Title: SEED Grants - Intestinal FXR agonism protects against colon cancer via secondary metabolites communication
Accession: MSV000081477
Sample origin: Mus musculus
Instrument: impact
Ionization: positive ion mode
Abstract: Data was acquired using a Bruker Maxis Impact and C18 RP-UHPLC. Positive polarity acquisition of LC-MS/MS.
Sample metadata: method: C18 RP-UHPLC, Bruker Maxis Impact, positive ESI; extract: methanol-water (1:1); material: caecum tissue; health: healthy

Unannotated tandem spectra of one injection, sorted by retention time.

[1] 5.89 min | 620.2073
strong (>30%): 477.987 540.006
medium (5-30%): 125.992 289.943 331.954 351.960 393.967 413.976 415.970 455.988 457.982 475.992 541.003 558.016 620.207
weak (<5%): 168.001 204.972 245.939 269.939 287.943 290.927 291.934 309.955 329.966 333.954 349.962 352.941 353.955 373.963 395.975 411.977 414.958 476.990 478.984 538.009 561.199

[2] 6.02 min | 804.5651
strong (>30%): 413.265 415.280 433.292
medium (5-30%): 151.114 159.089 198.056 199.106 355.266 357.278 365.172 369.212 409.167 409.305 414.269 416.287 434.293 488.223
weak (<5%): 175.148 293.057 341.204 346.242 356.271 358.163 359.219 359.285 366.182 373.150 374.279 379.160 390.204 415.227 415.437 450.239 470.187 657.937 705.112

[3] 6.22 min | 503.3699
strong (>30%): 503.372
medium (5-30%): 132.101 137.133 140.067 147.136 148.899 149.063 215.177 219.100 235.131 244.180 245.117 247.124 255.139 271.200 277.086 291.002 299.263 316.169 316.349 321.253 337.986 339.266 354.153 485.318 485.358 501.344
weak (<5%): 105.067 139.044 163.146 175.082 180.100 207.995 246.203 273.108 467.306

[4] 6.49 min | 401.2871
strong (>30%): 296.295 401.286
medium (5-30%): 297.296
weak (<5%): 108.086 113.062 116.061 131.972 133.974 134.091 136.967 137.098 161.132 162.148 167.024 171.080 175.013 186.136 200.804 200.943 227.187 230.198 231.101 243.936 247.932 250.004 298.301 373.141 380.800 395.964

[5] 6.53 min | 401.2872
strong (>30%): 296.294 401.287
medium (5-30%): 95.086 113.959 115.964 117.961 121.102 123.120 128.069 133.995 135.971 142.073 147.120 158.077 163.113 175.152 179.023 179.101 191.963 197.067 197.131 243.210 246.922 248.005 248.869 248.983 253.069 272.144 274.011 287.040 289.220 297.302 328.375 328.991 338.069 399.320

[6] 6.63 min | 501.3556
strong (>30%): 501.353
medium (5-30%): 115.962 149.132 159.121 160.086 164.062 165.061 173.097 174.018 193.122 197.119 204.140 205.122 217.090 231.180 235.147 240.079 288.162 313.273 333.239 333.655 334.288 337.269 343.259 355.071 385.305 428.128
weak (<5%): 113.097 177.086 189.126 199.153 203.142 206.934 325.212 388.184 481.256

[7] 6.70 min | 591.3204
strong (>30%): 180.103 301.155
medium (5-30%): 107.091 124.076 129.104 134.104 135.038 137.097 149.097 167.102 172.117 179.102 179.179 181.103 213.166 231.218 261.236 279.228 280.011 299.135 301.203 302.161 303.173 305.254 329.120 341.187 343.160 385.313 406.213 466.237 467.240 500.889 531.147 553.243 573.408 589.455

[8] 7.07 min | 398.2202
strong (>30%): 131.000 161.010 170.994 171.030 174.991 185.014 189.006 199.025 203.021 335.165 337.181 353.174 355.191
medium (5-30%): 153.019 157.016 173.009 176.985 177.006 181.050 183.032 187.004 187.028 191.000 201.021 213.042 215.054 217.043 229.036 271.087 296.299 313.138 336.169 339.182 339.222 356.192 357.230

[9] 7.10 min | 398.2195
strong (>30%): 131.003 145.014 157.017 174.988 185.012 189.005 199.024 203.021 213.040 215.060 335.166 337.182 339.218 355.194 357.234
medium (5-30%): 143.002 149.012 161.009 167.038 169.015 170.996 171.031 181.053 187.008 191.002 191.025 217.043 229.036 283.121 284.093 297.098 321.208 333.152 339.179 353.178 356.193

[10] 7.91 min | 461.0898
strong (>30%): 165.091
medium (5-30%): 107.088 109.105 163.112 166.093 173.097 175.110 176.082 177.090 179.105 186.139 190.098 191.108 203.109 205.123 206.127 219.135 245.153 414.341 441.341
weak (<5%): 111.964 119.082 147.115 149.095 150.098 163.148 185.103 189.127 191.068 193.125 199.111 200.112 229.121 237.151 239.045 304.960

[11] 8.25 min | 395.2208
strong (>30%): 148.961 170.995 173.010 174.990 177.003 185.011 189.005 191.020 203.020
medium (5-30%): 116.974 130.997 140.001 149.012 150.958 153.021 154.995 156.979 157.013 158.975 158.993 163.023 167.038 173.045 179.001 181.052 187.024 190.006 190.998 195.069 199.024 201.022 205.019 313.167 327.163 329.173 367.199

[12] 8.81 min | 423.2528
strong (>30%): 170.997 173.010 174.990 176.987 177.005 185.011 189.007 191.002
medium (5-30%): 116.972 131.004 132.995 140.984 142.996 147.014 148.960 149.009 156.978 158.979 158.995 163.027 167.036 175.027 179.004 181.052 183.044 184.990 195.067 201.029 203.019 215.034 217.035 229.036 339.192 359.216 377.226 395.242

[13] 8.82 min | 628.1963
strong (>30%): 223.065 225.042 285.007 299.061 355.072 356.074
medium (5-30%): 133.085 145.104 167.060 199.030 211.137 221.071 224.069 226.045 227.045 240.096 260.046 266.996 281.052 287.006 300.066 301.061 303.025 305.812 326.062 339.188 341.023 342.019 357.070 359.032 360.037 361.030 370.962 429.093 445.122 594.489

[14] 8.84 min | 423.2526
strong (>30%): 170.995 174.990 177.007 189.008 191.000
medium (5-30%): 116.983 134.993 148.961 154.020 156.980 161.017 165.007 169.043 172.985 173.009 175.027 175.992 176.986 181.054 185.011 185.050 187.008 187.026 190.008 191.021 195.069 203.022 204.024 205.023 209.083 213.042 217.039 229.073 341.197 343.198 395.234

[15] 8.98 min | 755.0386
strong (>30%): 100.091 115.075 117.091 133.089 139.032 157.122 157.201 162.909 169.019 175.130 175.166 176.135 193.160 255.164 262.831 263.996 273.177 284.822 313.205 322.143 389.263 407.151 447.298 448.307 480.277 505.342 539.698 565.365 612.931 621.421 627.060 661.522 715.312 720.862 737.500 738.495

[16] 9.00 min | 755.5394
strong (>30%): 117.090 389.249 447.297 505.337 563.376 679.452
medium (5-30%): 133.087 153.983 156.992 158.992 159.128 162.909 204.095 233.178 234.184 242.959 252.816 255.155 296.781 313.197 371.244 395.736 420.728 445.273 448.300 485.263 489.225 495.313 506.342 514.628 621.445 669.355 694.153 724.686 749.321

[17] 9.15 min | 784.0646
strong (>30%): 117.090 175.135 233.177 331.212 487.318 505.337 563.381 621.433 737.500
medium (5-30%): 86.096 100.080 115.073 162.907 215.157 234.181 272.181 283.110 313.204 332.214 367.290 371.237 389.248 425.031 447.306 474.316 506.338 545.368 583.889 622.427 641.429 679.449 680.450 692.016 739.508 782.034 782.529

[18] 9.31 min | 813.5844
strong (>30%): 115.071 157.120 175.132 233.173 331.201 389.256 447.296 505.334 563.373 621.423 679.464 737.498
medium (5-30%): 99.079 117.088 206.141 244.163 251.188 255.155 284.814 291.224 313.196 371.240 390.258 454.969 506.339 512.696 561.347 564.377 565.374 574.385 603.408 736.433 786.547 795.541 796.543 811.071

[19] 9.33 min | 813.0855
strong (>30%): 117.091 175.133 233.177 313.197 389.252 447.293 563.380 621.423 679.464 737.507 795.549
medium (5-30%): 81.066 97.064 115.079 121.104 158.964 273.162 291.207 291.239 331.212 371.246 387.236 390.253 410.986 440.924 445.274 449.302 467.328 488.317 503.333 505.327 629.861 661.472 680.447 738.509 777.330

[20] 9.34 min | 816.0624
strong (>30%): 816.066
medium (5-30%): 117.091 137.112 157.120 175.131 177.120 184.082 215.143 299.050 371.236 389.248 445.279 447.296 496.820 505.334 532.716 548.302 563.370 619.423 621.424 679.463 686.953 729.024 737.484 738.503 795.534 796.543 796.787 812.525
weak (<5%): 313.208 402.256 506.344 581.735 598.893 600.745 622.430

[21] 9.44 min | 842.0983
strong (>30%): 87.042 99.080 175.135 233.177 331.219 389.249 425.317 447.291 463.285 487.323 505.340 506.339 563.378 564.380 621.417 622.422 679.460 680.465 738.518 795.541 796.550
medium (5-30%): 206.137 213.152 295.107 302.818 359.736 421.947 493.328 496.321 532.017 700.525 720.503 736.482 737.495 796.798 840.309

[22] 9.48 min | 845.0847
strong (>30%): 845.083
medium (5-30%): 117.090 175.132 233.174 389.250 390.253 447.296 505.334 563.374 621.421 679.462 680.462 737.518 738.503 795.540
weak (<5%): 128.111 157.123 184.894 231.154 291.218 375.232 391.258 429.278 463.952 506.355 525.342 565.364 614.778 641.931 720.489 735.481 796.555 807.560 808.046 815.555 843.557

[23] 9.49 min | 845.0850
strong (>30%): 845.085
medium (5-30%): 117.093 175.132 233.175 313.194 389.250 447.291 505.335 563.383 564.387 621.421 622.424 679.463 737.500 738.505 795.553 796.550
weak (<5%): 99.082 115.074 177.117 197.110 255.156 284.814 331.246 390.250 446.275 487.323 496.838 506.343 562.367 583.891 619.407 642.435 677.455 680.457 842.129

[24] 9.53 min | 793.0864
strong (>30%): 117.092 175.133 233.175 389.248 438.288 447.300 467.309 496.329 505.340 525.351 554.381 563.375 583.394 621.424 641.442 670.952 679.465 737.499 738.506
medium (5-30%): 87.045 186.126 291.216 313.194 371.238 438.782 448.295 473.979 583.889 612.422 612.915 641.943 670.457 680.465 757.520 758.017 786.534

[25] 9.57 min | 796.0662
strong (>30%): 115.076 117.091 175.132 215.145 233.174 291.218 313.196 380.242 429.284 447.296 467.305 496.328 505.339 525.349 554.370 563.380 583.395 583.900 612.416 621.413 670.455 679.468 728.495 737.515 738.512 757.515
medium (5-30%): 186.127 255.155 331.211 389.246 438.286 439.290 493.334 554.875 612.914 699.986

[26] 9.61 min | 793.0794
strong (>30%): 115.076 117.091 157.121 175.133 186.122 233.175 291.218 313.198 380.243 389.253 429.287 438.290 447.292 467.308 496.335 505.340 506.337 512.672 525.352 555.376 563.379 583.394 612.412 621.416 641.436 679.464 737.506 738.510
medium (5-30%): 99.082 351.225 409.269 554.878 641.937 699.981 728.989 758.020

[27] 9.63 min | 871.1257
strong (>30%): 117.091 175.134 233.177 291.219 447.295 505.334 506.339 563.380 621.424 679.468 737.514 795.546
medium (5-30%): 115.074 157.123 173.116 186.123 197.116 215.153 313.198 331.205 379.883 389.248 390.256 429.287 448.297 484.351 507.342 562.387 564.017 564.377 619.402 622.423 720.843 735.481 796.549 853.583

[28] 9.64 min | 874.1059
strong (>30%): 874.107
medium (5-30%): 117.091 175.136 215.144 233.178 357.140 380.746 389.253 389.273 390.255 409.266 447.298 454.961 505.333 506.336 563.382 621.420 679.463 735.480 737.509 738.509 795.549 796.552 833.099 853.582
weak (<5%): 97.062 99.078 295.112 313.201 331.213 387.219 552.365 609.693 611.900 680.470 739.510

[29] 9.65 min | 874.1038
strong (>30%): 117.092 874.104
medium (5-30%): 115.075 175.133 215.157 233.172 313.201 371.243 389.257 410.266 447.297 465.288 503.317 505.335 506.337 532.358 563.377 621.417 622.431 641.416 679.464 680.467 737.501 795.550 796.548 853.610
weak (<5%): 357.138 421.249 512.336 543.023 623.422 708.198 793.541 830.364 854.603 872.603

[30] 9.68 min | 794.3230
strong (>30%): 117.092 157.121 175.133 233.174 313.199 389.250 438.293 447.294 467.309 505.336 525.349 554.375 554.872 563.377 583.391 583.891 612.412 612.918 621.416 641.435 642.431 679.459 680.467 699.478 699.972 737.510 758.032
medium (5-30%): 371.244 380.247 429.282 493.326 496.327 545.368 564.384 622.419 757.522

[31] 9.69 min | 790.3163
strong (>30%): 117.091 157.123 175.133 186.123 233.175 291.215 371.242 389.252 409.270 447.297 467.309 505.337 525.351 563.374 621.420 679.460 737.501
medium (5-30%): 108.086 273.193 313.197 331.212 349.257 380.240 429.283 448.297 487.323 496.831 525.851 545.365 554.370 554.883 583.393 622.427 641.931 699.488 738.502

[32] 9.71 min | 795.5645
strong (>30%): 115.075 117.090 175.133 186.124 233.177 291.217 389.249 409.268 438.287 447.296 467.310 496.331 496.836 505.335 525.355 525.848 554.375 563.372 583.389 612.412 621.427 641.438 670.456 679.464 737.508
medium (5-30%): 157.125 313.197 371.241 380.247 467.808 554.873 583.893 612.918 670.951 738.503 758.019

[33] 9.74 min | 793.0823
strong (>30%): 117.090 175.133 186.125 233.176 291.217 389.251 409.269 438.287 447.295 467.310 496.831 505.334 506.340 525.352 525.854 554.375 563.377 583.395 583.893 612.413 612.914 621.419 641.436 670.456 679.461 699.480 728.498 737.503
medium (5-30%): 115.074 487.327 496.328 532.022 554.878 670.955 738.504 786.547

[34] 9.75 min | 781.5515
strong (>30%): 117.091 175.132 233.174 447.294 505.335 641.437 728.998
medium (5-30%): 115.076 291.219 313.201 331.211 371.237 389.255 409.265 438.293 467.304 493.332 496.329 496.847 497.841 513.339 554.372 563.383 582.384 583.393 583.895 612.416 621.419 641.943 670.449 679.455 680.465 699.468 699.981 728.494 737.504

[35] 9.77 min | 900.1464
strong (>30%): 117.090 157.121 175.134 233.177 291.218 331.212 387.236 389.252 447.292 505.336 506.348 563.377 564.389 621.418 622.417 679.462 680.466 737.498 738.512 795.545 853.590
medium (5-30%): 99.079 115.073 184.891 234.181 273.698 313.203 441.271 545.365 698.462 793.540 796.536 833.820 843.829 858.591 900.148

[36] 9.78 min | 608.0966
strong (>30%): 351.232 371.247 380.247 389.250 390.251 447.297 467.312 467.802 505.336 563.383
medium (5-30%): 140.062 172.043 175.132 184.888 186.125 215.146 283.111 291.224 308.906 313.232 409.266 409.296 409.770 469.304 487.322 525.851 528.479 554.412 582.823 603.398

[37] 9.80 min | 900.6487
strong (>30%): 117.093 175.134 190.901 233.177 331.209 371.237 389.253 447.291 505.341 506.343 563.378 564.383 621.417 679.465 680.483 737.504 738.510 795.552 796.541 853.592 855.331
medium (5-30%): 157.104 186.129 234.176 273.202 313.200 387.233 390.248 418.252 448.301 487.342 503.323 677.448 735.406 854.612 858.600

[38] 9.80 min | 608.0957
strong (>30%): 162.055 233.175 389.261 409.268 447.289 505.332 563.382
medium (5-30%): 117.090 157.119 184.891 191.976 213.051 240.034 281.031 284.820 313.200 331.207 438.786 449.308 456.149 467.313 487.826 506.343 525.357 531.225 545.372 552.367 564.368 583.904

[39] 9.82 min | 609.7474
strong (>30%): 609.746
medium (5-30%): 107.976 117.093 128.013 159.127 185.890 215.114 271.108 291.213 303.076 313.193 314.082 331.220 352.217 377.959 389.258 409.269 429.281 437.285 438.291 438.799 444.991 447.304 448.281 467.315 496.331 496.836 499.157 504.333 505.332 525.355 525.843 545.375 563.395 564.378 565.379

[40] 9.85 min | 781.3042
strong (>30%): 117.091 157.121 175.133 233.178 389.257 409.269 415.943 447.297 505.340 525.352 583.394 621.422 679.461
medium (5-30%): 115.076 186.123 197.118 291.216 313.202 371.240 438.290 438.785 473.981 474.319 496.332 506.339 525.853 554.370 563.380 570.731 612.918 641.430 641.940 670.957 699.984 737.500 757.517
